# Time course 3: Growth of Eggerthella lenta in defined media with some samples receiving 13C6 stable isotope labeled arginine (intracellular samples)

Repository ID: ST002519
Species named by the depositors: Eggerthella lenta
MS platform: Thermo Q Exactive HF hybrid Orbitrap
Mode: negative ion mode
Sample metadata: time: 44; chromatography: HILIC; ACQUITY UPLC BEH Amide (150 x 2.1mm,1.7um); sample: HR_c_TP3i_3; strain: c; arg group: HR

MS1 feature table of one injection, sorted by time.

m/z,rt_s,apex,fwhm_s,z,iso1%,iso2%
216.8183,254,3.6e4,10,-,-,-
295.7367,254,3.5e4,8,-,-,-
349.7142,254,3.3e4,8,-,-,-
249.7894,254,3.1e4,9,-,-,-
214.8207,254,3.0e4,11,-,-,-
297.7345,254,2.6e4,7,-,-,-
307.8400,254,2.6e4,10,-,-,-
355.7482,254,2.6e4,8,-,-,-
393.6647,254,2.5e4,5,-,-,-
260.7680,254,2.4e4,8,-,-,-
405.7305,254,2.2e4,6,-,-,-
271.8449,254,2.1e4,7,-,-,-
383.7882,254,2.0e4,8,-,-,-
178.8442,254,1.9e4,9,-,-,-
210.7838,254,1.9e4,11,-,-,-
319.8282,254,1.8e4,30,-,-,-
293.7393,254,1.8e4,6,-,-,-
385.7865,254,1.6e4,9,-,-,-
409.1169,254,1.6e4,6,-,-,-
407.7285,254,1.6e4,5,-,-,-
312.7271,254,1.6e4,8,-,-,-
141.9146,254,1.5e4,8,-,-,-
389.7647,254,1.5e4,5,-,-,-
230.8138,254,1.4e4,10,-,-,-
353.7504,254,1.3e4,6,-,-,-
321.8274,254,1.1e4,5,-,-,-
220.7670,254,1.3e5,10,-,-,-
208.7865,254,1.0e5,11,-,-,-
272.9441,254,7.8e4,8,-,-,-
241.8395,254,6.9e4,8,-,-,-
311.7984,254,5.2e4,10,-,-,-
267.8483,254,4.5e4,131,-,-,-
187.8152,254,3.9e4,11,-,-,-
265.7929,254,3.1e4,8,-,-,-
124.9243,254,2.7e4,9,-,-,-
263.7952,254,2.4e4,9,-,-,-
311.8249,254,2.4e4,9,-,-,-
273.7649,254,2.3e4,5,-,-,-
268.7773,254,2.2e4,9,-,-,-
305.8424,254,2.1e4,10,-,-,-
326.7911,254,2.0e4,8,-,-,-
212.8367,254,1.9e4,9,-,-,-
411.1149,254,1.5e4,8,-,-,-
127.8703,254,1.2e4,29,-,-,-
254.0156,255,1.2e5,17,-,-,-
243.8374,255,5.6e4,8,-,-,-
305.0129,255,4.6e4,17,-,-,-
256.8344,255,2.6e4,11,-,-,-
257.8325,255,2.3e4,9,-,-,-
185.8176,255,2.2e4,10,-,-,-
214.8347,255,2.1e4,10,-,-,-
269.8464,255,1.8e4,14,-,-,-
146.9720,255,1.8e4,25,-,-,-
264.8234,255,1.8e4,10,-,-,-
226.9967,256,2.8e4,16,-,-,-
392.1867,256,2.7e4,21,-,-,-
331.1866,256,1.4e4,22,-,-,-
242.1764,256,1.2e4,18,-,-,-
182.8106,257,1.7e4,17,-,-,-
360.8816,257,1.3e4,50,-,-,-
132.8678,258,1.1e5,3,-,-,-
176.8174,258,9.9e4,19,-,-,-
180.8130,258,8.0e4,19,-,-,-
214.0811,258,1.3e4,37,-,-,-
222.8301,259,1.5e4,22,-,-,-
112.9647,260,2.6e4,7,-,-,-
292.8701,260,1.5e4,12,-,-,-
135.0107,261,6.8e4,12,-,-,-
140.9861,261,4.3e4,4,-,-,-
146.9703,261,2.0e4,4,-,-,-
190.9183,261,1.5e4,8,-,-,-
251.0596,261,1.3e4,61,-,-,-
256.8223,261,1.3e4,23,-,-,-
165.0012,261,1.2e4,15,-,-,-
475.1214,261,1.1e4,27,-,-,-
447.1347,262,5.0e4,6,1,28,-
212.0198,262,2.1e4,36,-,-,-
241.9139,262,1.4e4,30,-,-,-
302.8990,262,1.2e4,68,-,-,-
236.9299,263,3.1e4,81,-,-,-
145.0507,263,2.2e4,80,-,-,-
190.9391,263,1.5e4,11,-,-,-
187.9097,263,1.5e4,10,-,-,-
91.0201,264,5.3e4,36,-,-,-
207.9310,264,4.5e4,65,-,-,-
190.9784,264,2.8e4,10,-,-,-
146.9710,264,2.1e4,13,-,-,-
187.8888,264,1.9e4,14,-,-,-
118.9266,264,1.6e4,4,-,-,-
241.9698,264,1.2e4,7,-,-,-
224.8272,264,1.5e4,15,-,-,-
150.9163,264,1.3e4,21,-,-,-
326.0369,265,2.6e4,49,-,-,-
102.9335,265,1.1e4,7,-,-,-
245.9028,265,1.1e4,5,-,-,-
231.9947,266,1.4e4,20,-,-,-
247.8925,267,2.6e4,54,-,-,-
190.8783,267,2.2e4,9,-,-,-
190.9181,267,1.8e4,7,-,-,-
356.8296,267,1.1e4,46,-,-,-
265.8774,268,7.0e4,67,-,-,-
188.8948,268,2.4e4,44,-,-,-
294.8968,268,2.1e4,32,-,-,-
354.0318,268,1.4e4,52,-,-,-
241.8283,268,1.4e4,7,-,-,-
117.0557,268,1.2e4,32,-,-,-
145.0700,268,1.1e4,21,-,-,-
135.0107,269,7.0e4,11,-,-,-
220.8731,269,1.5e4,30,-,-,-
90.9885,271,4.9e4,11,-,-,-
241.8320,271,1.3e4,5,-,-,-
189.8537,272,1.2e4,14,-,-,-
146.9694,274,2.0e4,14,-,-,-
190.9185,274,1.6e4,11,-,-,-
89.9258,274,1.5e4,54,-,-,-
171.0664,275,1.5e5,7,1,7,-
240.9023,275,1.4e5,48,-,-,-
195.9061,275,1.2e5,40,-,-,-
239.9036,275,1.2e5,58,-,-,-
226.9093,275,8.8e4,52,-,-,-
292.8965,275,7.4e4,38,-,-,-
140.9862,275,6.0e4,16,-,-,-
103.9202,275,4.5e4,32,-,-,-
190.9757,275,3.3e4,15,-,-,-
113.0073,275,3.2e4,5,-,-,-
213.9168,275,2.7e4,34,-,-,-
161.8848,275,2.5e4,55,-,-,-
370.8396,275,1.8e4,43,-,-,-
237.9305,275,1.7e4,81,-,-,-
127.0765,275,1.7e4,6,-,-,-
263.9199,275,1.7e4,54,-,-,-
377.1360,275,1.5e4,5,-,-,-
118.9267,275,1.5e4,3,-,-,-
315.1751,276,6.2e4,18,-,-,-
228.9047,276,3.7e4,46,-,-,-
124.8912,276,2.4e4,45,-,-,-
184.8899,276,1.8e4,55,-,-,-
190.9388,276,1.8e4,25,-,-,-
60.4752,276,1.4e4,51,-,-,-
256.8935,276,1.2e4,23,-,-,-
117.0214,276,1.1e4,21,-,-,-
122.8941,277,7.3e4,64,-,-,-
104.9281,277,2.0e4,28,-,-,-
188.8878,277,1.8e4,60,-,-,-
136.8939,277,1.1e4,10,-,-,-
91.0205,278,4.5e4,3,-,-,-
298.0782,278,2.9e4,5,-,-,-
244.8971,278,2.9e4,34,-,-,-
190.9182,278,1.9e4,7,-,-,-
194.0824,278,1.8e4,40,-,-,-
100.9049,278,1.2e4,7,-,-,-
235.0825,279,9.0e4,5,1,10,-
149.9132,279,1.4e4,50,-,-,-
246.8644,279,1.2e4,34,-,-,-
390.8380,280,1.5e4,54,-,-,-
102.9336,280,1.4e4,38,-,-,-
149.9369,280,1.2e4,45,-,-,-
199.0283,281,2.0e4,6,-,-,-
163.9136,281,1.7e4,53,-,-,-
241.8289,281,1.4e4,26,-,-,-
170.8842,282,6.5e4,62,-,-,-
90.9875,282,5.6e4,28,-,-,-
61.9792,282,4.9e4,28,-,-,-
180.9191,282,3.8e4,53,-,-,-
275.9061,282,3.5e4,137,-,-,-
185.0126,282,3.4e4,7,-,-,-
190.8795,282,3.3e4,25,-,-,-
242.8999,282,2.8e4,26,-,-,-
100.9535,282,2.1e4,40,-,-,-
334.8639,282,2.1e4,49,-,-,-
324.8465,282,2.0e4,30,-,-,-
101.9520,282,1.8e4,28,-,-,-
148.9428,282,1.8e4,49,-,-,-
352.8531,282,1.4e4,46,-,-,-
316.1785,282,1.3e4,16,-,-,-
385.8330,282,1.2e4,94,-,-,-
192.9329,282,2.2e4,63,-,-,-
260.9164,282,1.9e4,15,-,-,-
353.8490,283,3.7e4,50,-,-,-
201.9834,283,1.1e4,20,-,-,-
130.0510,284,1.1e5,69,-,-,-
213.8836,284,8.3e4,70,-,-,-
140.9861,284,5.3e4,9,-,-,-
190.8886,284,2.7e4,55,-,-,-
267.8746,284,2.3e4,31,-,-,-
222.9136,284,2.2e4,46,-,-,-
355.8499,284,2.2e4,29,-,-,-
343.8205,284,1.7e4,43,-,-,-
155.8742,284,1.7e4,65,-,-,-
214.8682,284,1.6e4,37,-,-,-
105.0172,284,1.6e4,52,-,-,-
212.0635,284,1.4e4,127,-,-,-
101.0245,284,1.4e4,76,-,-,-
146.9330,284,1.3e4,5,-,-,-
187.8512,284,1.2e4,6,-,-,-
212.8849,285,1.4e5,71,-,-,-
223.9122,285,2.0e4,6,-,-,-
211.9147,285,1.6e4,61,-,-,-
185.8959,285,1.5e4,23,-,-,-
159.8869,285,4.6e4,46,-,-,-
182.9194,285,3.9e4,48,-,-,-
218.8763,285,3.6e4,61,-,-,-
217.8780,285,2.2e4,34,-,-,-
357.8265,285,1.8e4,66,-,-,-
150.9345,285,1.5e4,47,-,-,-
212.0179,286,2.4e4,39,-,-,-
187.8137,286,2.1e4,16,-,-,-
91.0002,287,2.0e4,9,-,-,-
178.9161,287,1.3e4,48,-,-,-
193.9269,287,1.2e4,68,-,-,-
113.0085,288,2.5e4,6,-,-,-
190.9187,288,1.7e4,10,-,-,-
118.9267,288,1.5e4,7,-,-,-
190.9768,288,3.0e4,16,-,-,-
146.9717,288,2.4e4,10,-,-,-
219.9301,288,1.4e4,70,-,-,-
186.9056,288,1.3e4,34,-,-,-
186.8977,289,7.9e4,70,-,-,-
191.9285,289,3.5e4,79,-,-,-
340.8550,289,1.9e4,34,-,-,-
214.8252,289,1.8e4,6,-,-,-
187.9098,289,1.7e4,6,-,-,-
290.8540,289,1.4e4,49,-,-,-
134.8946,289,1.3e4,8,-,-,-
187.8711,289,1.2e4,16,-,-,-
241.9704,289,1.1e4,12,-,-,-
163.9289,290,6.8e4,91,-,-,-
91.0202,290,5.0e4,6,-,-,-
61.9976,290,4.1e4,7,-,-,-
190.8823,290,2.5e4,6,-,-,-
112.9647,290,2.2e4,6,-,-,-
146.9075,290,2.1e4,10,-,-,-
294.8309,290,1.3e4,86,-,-,-
117.0213,290,1.1e4,8,-,-,-
329.0853,290,1.8e4,6,-,-,-
135.0313,290,1.1e4,8,-,-,-
312.0953,291,7.4e4,5,1,14,-
388.8419,291,3.7e4,73,-,-,-
184.9150,291,1.4e4,44,-,-,-
309.8580,291,1.2e4,41,-,-,-
112.9903,291,1.2e4,5,-,-,-
103.9202,292,4.0e4,36,-,-,-
359.1255,292,2.0e4,3,-,-,-
91.0075,293,2.1e4,5,-,-,-
214.8197,293,2.1e4,7,-,-,-
140.9861,294,5.8e4,7,-,-,-
189.8543,294,1.4e4,5,-,-,-
145.9418,295,1.1e5,76,-,-,-
404.8469,295,1.9e4,22,-,-,-
297.8275,295,1.7e4,56,-,-,-
187.8150,297,2.3e4,5,-,-,-
190.9183,297,1.9e4,17,-,-,-
337.8618,297,1.9e4,55,-,-,-
190.9202,297,1.6e4,11,-,-,-
484.7908,297,1.6e4,40,-,-,-
183.8981,297,2.2e4,46,-,-,-
407.8273,297,1.2e4,8,-,-,-
135.0107,298,7.6e4,50,-,-,-
140.9861,298,5.8e4,10,-,-,-
338.8593,298,4.8e4,58,-,-,-
124.9840,298,3.9e4,33,-,-,-
100.9050,298,1.2e4,24,-,-,-
417.8550,298,1.1e4,4,-,-,-
336.8590,299,1.4e5,71,-,-,-
61.9875,299,3.2e4,13,-,-,-
146.9703,299,2.1e4,11,-,-,-
146.9714,299,2.3e4,16,-,-,-
91.0194,300,5.4e4,14,-,-,-
190.8779,300,2.3e4,3,-,-,-
214.8197,300,2.1e4,3,-,-,-
212.0160,300,1.7e4,3,-,-,-
189.9050,300,1.5e4,23,-,-,-
128.0615,300,1.2e4,15,-,-,-
352.8815,300,1.1e4,67,-,-,-
130.0510,301,1.2e5,9,-,-,-
206.9219,301,2.3e4,59,-,-,-
335.8623,302,2.3e4,56,-,-,-
301.1595,302,2.1e4,20,-,-,-
297.8694,302,1.2e4,31,-,-,-
61.9976,303,3.5e4,4,-,-,-
214.9405,303,1.9e4,4,-,-,-
299.8663,303,1.2e4,32,-,-,-
146.9073,303,2.0e4,25,-,-,-
91.0076,303,1.8e4,5,-,-,-
166.8918,303,1.7e4,29,-,-,-
323.9009,303,1.1e4,10,-,-,-
186.8643,304,3.1e4,60,-,-,-
336.0375,305,2.0e4,6,-,-,-
103.0038,305,1.9e4,9,-,-,-
205.9235,305,1.8e4,64,-,-,-
189.8096,305,1.6e4,36,-,-,-
277.8770,305,1.5e4,66,-,-,-
116.9961,305,1.2e4,73,-,-,-
130.0510,305,1.4e5,5,-,-,-
275.8799,305,4.2e4,81,-,-,-
215.0745,305,1.3e4,118,-,-,-
140.9861,306,5.1e4,4,-,-,-
231.8713,306,1.5e4,38,-,-,-
233.1045,306,1.2e4,31,-,-,-
187.9076,307,2.9e4,23,-,-,-
212.1308,307,2.3e4,43,-,-,-
385.8453,307,2.1e4,59,-,-,-
189.9066,307,1.7e4,44,-,-,-
179.9028,307,1.4e4,52,-,-,-
214.8204,308,2.1e4,5,-,-,-
195.8946,308,1.8e4,53,-,-,-
189.8666,308,1.4e4,8,-,-,-
153.9000,308,7.1e4,81,-,-,-
190.8785,308,2.5e4,19,-,-,-
212.0164,308,1.7e4,5,-,-,-
117.0424,309,1.2e4,80,-,-,-
199.8869,310,8.4e4,88,-,-,-
87.0088,310,5.4e4,19,-,-,-
124.9840,310,4.4e4,7,-,-,-
229.8743,311,3.3e4,62,-,-,-
112.9638,311,2.4e4,23,-,-,-
187.8710,311,1.5e4,15,-,-,-
471.3268,311,1.2e4,8,-,-,-
134.0473,312,7.8e4,75,-,-,-
141.0306,312,3.6e4,63,-,-,-
187.9104,312,2.4e4,8,-,-,-
190.9787,312,2.3e4,7,-,-,-
117.0558,312,1.1e4,104,-,-,-
340.8360,312,5.0e4,115,-,-,-
203.1038,312,3.3e4,68,-,-,-
326.8303,312,3.2e4,60,-,-,-
192.9109,312,2.4e4,76,-,-,-
189.8114,312,1.8e4,17,-,-,-
187.8535,312,1.6e4,19,-,-,-
136.8944,312,1.5e4,10,-,-,-
328.8285,312,1.5e4,20,-,-,-
140.9861,313,5.5e4,7,-,-,-
146.9705,314,1.8e4,7,-,-,-
123.9020,314,3.8e4,81,-,-,-
179.1247,315,2.7e4,61,-,-,-
155.8971,315,2.5e4,61,-,-,-
403.8319,315,2.4e4,70,-,-,-
214.9387,315,2.0e4,23,-,-,-
134.8946,315,1.8e4,4,-,-,-
190.9183,315,1.3e4,7,-,-,-
100.9051,315,1.3e4,5,-,-,-
274.1123,315,1.2e4,11,-,-,-
198.8901,315,1.2e4,49,-,-,-
124.9840,316,6.9e4,6,-,-,-
91.0201,316,5.4e4,5,1,13,-
61.9975,316,4.2e4,9,-,-,-
212.1337,316,2.2e4,7,-,-,-
113.0084,316,2.1e4,7,-,-,-
364.8728,316,1.9e4,89,-,-,-
387.8431,316,1.9e4,69,-,-,-
125.8991,316,1.3e4,63,-,-,-
124.9840,320,9.2e4,5,-,-,-
240.9111,320,7.4e4,117,-,-,-
130.0510,320,1.4e5,5,-,-,-
111.0201,320,1.3e5,181,-,-,-
386.8416,320,1.1e5,118,-,-,-
281.9502,320,1.7e4,7,-,-,-
138.9876,320,1.6e4,47,-,-,-
143.0543,320,1.4e4,29,-,-,-
170.9969,321,3.5e4,5,-,-,-
116.9969,321,1.1e4,9,-,-,-
189.0883,321,1.1e4,42,-,-,-
189.8115,322,1.6e4,15,-,-,-
214.8240,322,1.5e4,3,-,-,-
212.0872,322,1.2e4,5,-,-,-
384.8465,323,1.7e4,57,-,-,-
482.7900,324,2.1e4,38,-,-,-
236.9009,324,2.0e4,57,-,-,-
124.9840,325,1.4e5,7,-,-,-
102.0197,325,1.0e5,5,-,-,-
341.8360,326,2.1e4,96,-,-,-
212.1329,327,2.3e4,11,-,-,-
113.0074,327,2.1e4,17,-,-,-
146.9717,327,2.1e4,21,-,-,-
190.9183,327,1.3e4,14,-,-,-
358.8468,327,1.2e4,64,-,-,-
130.0510,327,1.4e5,6,-,-,-
140.9861,327,5.4e4,14,-,-,-
91.0003,327,2.1e4,14,-,-,-
486.7669,328,2.4e4,63,-,-,-
189.8656,328,1.3e4,10,-,-,-
212.1348,329,1.4e4,6,-,-,-
116.0718,330,9.0e4,91,-,-,-
161.0457,330,2.5e4,70,-,-,-
112.9875,330,2.3e4,6,-,-,-
151.0262,330,2.0e4,4,-,-,-
187.9106,330,1.9e4,6,-,-,-
189.8085,330,1.7e4,16,-,-,-
214.8237,330,1.5e4,27,-,-,-
146.9690,330,1.3e4,6,-,-,-
128.0097,330,1.2e4,45,-,-,-
497.1682,330,1.1e4,8,-,-,-
170.0460,330,1.1e4,51,-,-,-
140.9861,331,6.2e4,4,-,-,-
129.9758,331,5.9e4,62,-,-,-
212.0197,331,2.2e4,15,-,-,-
102.9569,331,2.1e4,36,-,-,-
113.0087,331,1.8e4,12,-,-,-
248.0802,331,1.6e4,8,-,-,-
189.9083,331,1.3e4,5,-,-,-
